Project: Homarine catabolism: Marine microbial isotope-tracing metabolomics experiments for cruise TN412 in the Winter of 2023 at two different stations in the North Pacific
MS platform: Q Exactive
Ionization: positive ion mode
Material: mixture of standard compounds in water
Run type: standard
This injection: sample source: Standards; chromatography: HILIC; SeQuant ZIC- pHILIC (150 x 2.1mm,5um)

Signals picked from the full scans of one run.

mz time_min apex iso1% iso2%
184.028 8.04 4.5e4 - -
429.074 8.05 1.2e5 - -
244.105 8.05 1.0e5 - -
125.108 8.05 8.3e4 - -
210.078 8.05 4.8e4 - -
338.056 8.05 4.7e4 - -
204.883 8.07 1.0e5 - -
203.368 8.07 8.6e4 - -
284.295 8.07 6.9e4 - -
126.092 8.07 4.6e4 - -
198.185 8.07 4.4e4 - -
111.805 8.07 4.2e4 - -
174.014 8.07 4.1e4 - -
313.090 8.08 1.8e5 - -
251.991 8.08 1.4e5 - -
214.099 8.08 1.3e5 - -
207.131 8.08 8.5e4 - -
195.123 8.08 5.0e4 - -
298.097 8.08 4.5e4 - -
102.034 8.08 4.1e4 - -
209.077 8.10 2.2e5 - -
168.051 8.10 2.0e5 - -
166.050 8.10 4.6e4 - -
200.988 8.11 8.7e4 - -
99.092 8.11 3.7e4 - -
158.154 8.11 3.6e4 - -
171.077 8.11 2.8e4 - -
248.170 8.13 3.8e4 - -
105.045 8.13 3.3e4 - -
139.988 8.13 2.7e4 - -
100.040 8.14 7.5e4 - -
222.970 8.14 7.5e4 - -
142.086 8.14 5.9e4 - -
110.097 8.14 5.8e4 - -
329.280 8.14 4.6e4 - -
191.093 8.14 3.7e4 - -
215.088 8.14 2.8e4 - -
141.066 8.16 2.0e5 - -
87.045 8.16 1.2e5 - -
126.066 8.16 1.2e5 - -
154.097 8.16 9.4e4 - -
141.077 8.16 7.4e4 - -
153.077 8.16 5.9e4 - -
121.076 8.16 5.0e4 - -
142.098 8.16 5.0e4 - -
138.103 8.16 4.9e4 - -
194.092 8.16 4.1e4 - -
215.103 8.16 3.7e4 - -
113.082 8.16 3.6e4 - -
297.049 8.16 3.6e4 - -
223.119 8.16 3.5e4 - -
315.301 8.16 2.7e4 - -
137.082 8.17 1.8e5 - -
155.082 8.17 1.2e5 - -
151.098 8.17 1.0e5 - -
143.082 8.17 8.8e4 - -
209.103 8.17 8.5e4 - -
152.082 8.17 8.1e4 - -
157.097 8.17 7.0e4 - -
244.130 8.17 6.1e4 - -
353.936 8.17 5.2e4 - -
164.082 8.17 4.4e4 - -
169.097 8.17 4.2e4 - -
196.108 8.17 4.1e4 - -
230.248 8.17 3.9e4 - -
139.087 8.17 3.5e4 - -
134.071 8.17 3.5e4 - -
173.082 8.17 3.2e4 - -
180.088 8.17 2.8e4 - -
100.087 8.17 2.7e4 - -
140.082 8.19 2.3e5 - -
122.071 8.19 1.8e5 - -
85.077 8.19 1.5e5 - -
117.066 8.19 1.4e5 - -
179.093 8.19 1.1e5 - -
165.114 8.19 8.5e4 - -
128.082 8.19 7.6e4 - -
181.108 8.19 6.0e4 - -
252.109 8.19 5.9e4 - -
115.087 8.19 4.4e4 - -
142.061 8.19 3.8e4 - -
117.102 8.19 3.8e4 - -
168.077 8.19 3.6e4 - -
91.051 8.19 3.5e4 - -
219.099 8.19 3.4e4 - -
287.126 8.19 3.1e4 - -
207.062 8.19 2.9e4 - -
130.061 8.19 2.9e4 - -
164.136 8.19 2.8e4 - -
154.086 8.19 2.6e4 - -
158.093 8.20 4.7e4 - -
313.996 8.20 3.2e4 - -
188.093 8.20 3.0e4 - -
108.081 8.20 2.9e4 - -
101.035 8.20 2.9e4 - -
336.166 8.22 5.4e4 - -
93.041 8.22 4.8e4 - -
93.045 8.22 3.7e4 - -
222.113 8.22 3.5e4 - -
308.134 8.23 2.2e5 - -
226.053 8.23 4.5e4 - -
122.097 8.23 3.9e4 - -
105.045 8.23 3.2e4 - -
112.200 8.23 3.0e4 - -
103.087 8.25 1.1e5 - -
198.124 8.28 4.0e4 - -
142.052 8.28 3.4e4 - -
85.051 8.28 3.1e4 - -
175.098 8.30 6.5e4 - -
213.124 8.30 2.7e4 - -
150.066 8.31 4.4e4 - -
163.076 8.31 3.2e4 - -
199.181 8.31 3.1e4 - -
89.060 8.31 2.8e4 - -
308.047 8.33 9.0e4 - -
383.218 8.33 4.3e4 - -
199.169 8.33 3.3e4 - -
227.152 8.33 2.7e4 - -
106.087 8.34 1.0e5 - -
119.036 8.34 8.7e4 - -
502.158 8.36 2.1e5 - -
313.052 8.36 1.5e5 - -
110.035 8.36 9.6e4 - -
256.166 8.36 5.4e4 - -
217.120 8.36 4.8e4 - -
270.148 8.36 4.2e4 - -
168.069 8.36 4.1e4 - -
279.159 8.36 3.6e4 - -
356.156 8.36 3.6e4 - -
383.400 8.36 2.8e4 - -
224.114 8.36 2.6e4 - -
327.141 8.38 1.2e5 - -
159.028 8.38 1.2e5 - -
330.141 8.38 1.1e5 - -
192.024 8.38 8.6e4 - -
537.169 8.38 4.6e4 - -
270.085 8.38 4.5e4 - -
102.067 8.41 1.8e5 - -
130.159 8.41 1.2e5 - -
99.067 8.41 1.0e5 - -
149.082 8.41 9.5e4 - -
138.066 8.41 8.3e4 - -
165.077 8.41 7.2e4 - -
84.064 8.41 6.8e4 - -
131.082 8.41 6.8e4 - -
116.082 8.41 6.0e4 - -
208.119 8.41 6.0e4 - -
145.097 8.41 5.6e4 - -
161.082 8.41 4.8e4 - -
178.072 8.41 4.7e4 - -
127.050 8.41 4.4e4 - -
234.134 8.41 4.3e4 - -
226.180 8.41 4.3e4 - -
183.088 8.41 4.2e4 - -
96.056 8.41 4.1e4 - -
172.109 8.41 3.9e4 - -
130.098 8.41 3.9e4 - -
503.161 8.41 3.8e4 - -
218.104 8.41 3.2e4 - -
103.051 8.41 3.1e4 - -
187.098 8.41 3.0e4 - -
106.050 8.42 1.4e5 - -
333.100 8.42 7.3e4 - -
213.094 8.42 6.3e4 - -
257.267 8.42 4.2e4 - -
153.139 8.42 3.9e4 - -
257.152 8.42 3.6e4 - -
373.110 8.44 3.4e4 - -
244.129 8.44 3.2e4 - -
60.082 8.44 2.9e4 - -
215.103 8.44 2.7e4 - -
96.045 8.45 4.7e4 - -
316.188 8.45 4.3e4 - -
122.097 8.45 2.6e4 - -
171.138 8.47 3.3e4 - -
222.113 8.47 3.2e4 - -
154.086 8.47 3.1e4 - -
259.130 8.47 2.6e4 - -
180.159 8.49 5.8e4 - -
158.081 8.49 4.6e4 - -
88.051 8.49 4.5e4 - -
180.088 8.49 4.1e4 - -
88.040 8.50 2.8e4 - -
144.066 8.52 4.3e4 - -
121.076 8.52 4.1e4 - -
150.027 8.52 3.2e4 - -
106.066 8.52 2.9e4 - -
66.035 8.52 2.7e4 - -
126.055 8.52 2.6e4 - -
190.050 8.52 2.5e4 - -
159.076 8.53 5.5e4 - -
339.264 8.53 4.4e4 - -
392.288 8.53 3.8e4 - -
97.089 8.53 3.8e4 - -
217.089 8.53 3.4e4 - -
69.045 8.53 2.9e4 - -
112.076 8.53 2.9e4 - -
194.092 8.53 2.7e4 - -
101.035 8.53 2.6e4 - -
129.066 8.55 6.3e4 - -
197.104 8.55 4.7e4 - -
165.071 8.55 3.8e4 - -
157.061 8.55 3.1e4 - -
109.102 8.55 2.9e4 - -
259.148 8.55 2.7e4 - -
142.123 8.55 2.7e4 - -
196.097 8.56 1.2e5 - -
177.055 8.56 6.1e4 - -
144.077 8.56 6.0e4 - -
244.118 8.56 4.8e4 - -
236.113 8.56 4.4e4 - -
144.928 8.56 3.1e4 - -
110.060 8.56 2.7e4 - -
112.200 8.56 2.6e4 - -
232.120 8.58 8.0e4 - -
73.065 8.58 3.8e4 - -
187.144 8.58 3.4e4 - -
228.123 8.58 2.9e4 - -
365.207 8.58 2.7e4 - -
94.066 8.59 1.0e5 - -
96.958 8.59 3.0e4 - -
72.045 8.61 3.5e4 - -
234.918 8.61 3.3e4 - -
198.124 8.61 3.1e4 - -
149.117 8.61 3.0e4 - -
112.175 8.63 4.3e4 - -
227.053 8.64 4.4e4 - -
297.049 8.64 4.1e4 - -
103.132 8.66 3.8e4 - -
141.066 8.67 2.2e5 - -
155.082 8.67 1.9e5 - -
182.093 8.67 1.6e5 - -
170.092 8.67 1.3e5 - -
155.093 8.67 1.2e5 - -
128.082 8.67 1.1e5 - -
194.104 8.67 1.1e5 - -
156.077 8.67 1.0e5 - -
166.098 8.67 1.0e5 - -
141.077 8.67 9.4e4 - -
181.108 8.67 9.2e4 - -
167.093 8.67 8.8e4 - -
169.108 8.67 8.5e4 - -
178.109 8.67 8.0e4 - -
137.071 8.67 6.4e4 - -
124.051 8.67 5.8e4 - -
158.093 8.67 5.2e4 - -
150.103 8.67 5.1e4 - -
148.087 8.67 5.0e4 - -
211.119 8.67 4.5e4 - -
230.114 8.67 4.1e4 - -
177.077 8.67 4.0e4 - -
205.109 8.67 4.0e4 - -
207.061 8.67 4.0e4 - -
186.124 8.67 3.7e4 - -
228.232 8.67 3.5e4 - -
233.113 8.67 2.8e4 - -
239.149 8.67 2.7e4 - -
340.348 8.67 2.5e4 - -
216.095 8.69 3.3e4 - -
112.421 8.69 3.2e4 - -
172.097 8.69 2.6e4 - -
226.108 8.71 3.4e4 - -
355.935 8.71 3.1e4 - -
197.103 8.72 6.6e4 - -
98.060 8.72 4.4e4 - -
135.067 8.72 3.8e4 - -
341.104 8.72 3.6e4 - -
114.055 8.72 3.3e4 - -
139.988 8.72 3.2e4 - -
222.097 8.74 1.1e5 - -
130.123 8.74 3.0e4 - -
151.098 8.75 1.5e5 - -
123.056 8.75 1.4e5 - -
154.097 8.75 1.2e5 - -
109.076 8.75 8.9e4 - -
193.109 8.75 8.9e4 - -
197.009 8.75 8.3e4 - -
84.012 8.75 5.3e4 - -
210.058 8.75 4.3e4 - -
82.066 8.75 4.1e4 - -
323.217 8.75 2.7e4 - -
162.929 8.77 4.3e4 - -
315.301 8.77 3.4e4 - -
199.169 8.77 3.0e4 - -
274.057 8.78 9.0e4 - -
212.033 8.78 6.2e4 - -
111.039 8.78 3.9e4 - -
180.045 8.80 4.6e4 - -
107.061 8.80 4.4e4 - -
67.042 8.80 3.6e4 - -
95.025 8.81 1.2e5 - -
256.059 8.81 4.4e4 - -
137.082 8.83 2.0e5 - -
97.040 8.83 1.5e5 - -
181.031 8.83 1.4e5 - -
151.098 8.83 1.2e5 - -
186.944 8.83 1.1e5 - -
100.051 8.83 8.8e4 - -
111.092 8.83 6.8e4 - -
126.103 8.83 6.0e4 - -
134.071 8.85 5.8e4 - -
290.269 8.85 5.8e4 - -
168.946 8.85 4.6e4 - -
180.077 8.86 2.1e5 - -
115.123 8.86 8.6e4 - -
434.089 8.86 6.5e4 - -
102.034 8.88 7.7e4 - -
399.109 8.89 6.2e4 - -
138.625 8.91 1.3e5 - -
492.094 8.91 1.2e5 - -
139.477 8.91 1.2e5 - -
412.104 8.91 1.1e5 - -
94.546 8.91 6.6e4 - -
104.347 8.91 6.3e4 - -
94.053 8.91 5.5e4 - -
105.068 8.92 2.3e5 - -
457.115 8.92 9.0e4 - -
142.052 8.92 5.8e4 - -
138.929 8.92 5.4e4 - -
128.107 8.94 6.1e4 - -
248.170 8.94 5.3e4 - -
165.114 8.94 5.2e4 - -
208.093 8.94 5.2e4 - -
103.993 8.94 3.3e4 - -
81.045 8.95 1.3e5 - -
105.077 8.95 9.1e4 - -
112.051 8.95 4.9e4 - -
104.127 8.97 6.5e4 - -
193.134 8.97 5.9e4 - -
177.055 8.97 5.2e4 - -
124.898 8.98 9.1e4 - -
126.895 8.98 8.5e4 - -
112.175 8.98 5.4e4 - -
236.113 8.98 4.9e4 - -
154.098 9.00 5.6e4 - -
84.012 9.00 4.8e4 - -
112.421 9.01 4.1e4 - -
261.121 9.03 6.7e4 - -
110.097 9.03 5.8e4 - -
170.079 9.04 1.1e5 - -
113.060 9.04 1.1e5 - -
192.061 9.04 1.0e5 - -
398.077 9.04 5.8e4 - -
313.143 9.04 4.4e4 - -
220.041 9.04 4.1e4 - -
368.067 9.06 2.2e5 - -
111.092 9.06 4.8e4 - -
400.245 9.06 4.5e4 - -
256.166 9.06 4.4e4 - -
204.087 9.06 4.3e4 - -
74.024 9.09 1.0e5 - -
121.102 9.09 6.4e4 - -
251.985 9.09 5.6e4 - -
62.019 9.12 1.3e5 - -
77.043 9.12 1.0e5 - -
120.687 9.12 9.0e4 - -
121.379 9.12 9.0e4 - -
292.139 9.12 8.5e4 - -
274.274 9.12 5.8e4 - -
126.066 9.14 1.5e5 - -
94.546 9.14 9.4e4 - -
89.072 9.14 8.5e4 - -
106.009 9.14 8.2e4 - -
213.094 9.14 8.0e4 - -
274.057 9.14 6.6e4 - -
61.011 9.15 1.2e5 - -
143.014 9.15 1.1e5 - -
102.034 9.15 1.0e5 - -
103.022 9.15 9.4e4 - -
163.105 9.15 9.3e4 - -
142.086 9.15 7.8e4 - -
93.041 9.15 6.7e4 - -
120.933 9.15 6.7e4 - -
179.085 9.17 2.3e5 - -
141.001 9.17 1.8e5 - -
60.056 9.17 7.7e4 - -
95.044 9.18 1.3e5 - -
93.070 9.18 1.2e5 - -
136.087 9.18 1.0e5 - -
99.067 9.18 9.5e4 - -
212.033 9.18 7.8e4 - -
182.093 9.18 7.7e4 - -
284.295 9.18 5.1e4 - -
159.572 9.20 1.5e5 - -
160.624 9.20 1.3e5 - -
160.246 9.20 6.7e4 - -
162.104 9.21 1.7e5 - -
82.066 9.21 5.9e4 - -
109.076 9.21 5.4e4 - -
244.129 9.21 5.2e4 - -
178.123 9.23 7.3e4 - -
95.050 9.23 6.9e4 - -
112.051 9.23 5.5e4 - -
163.098 9.24 5.7e4 - -
114.067 9.26 1.1e5 - -
155.093 9.26 9.8e4 - -
169.108 9.26 7.2e4 - -
324.077 9.26 5.1e4 - -
315.158 9.28 7.6e4 - -
292.139 9.28 6.6e4 - -
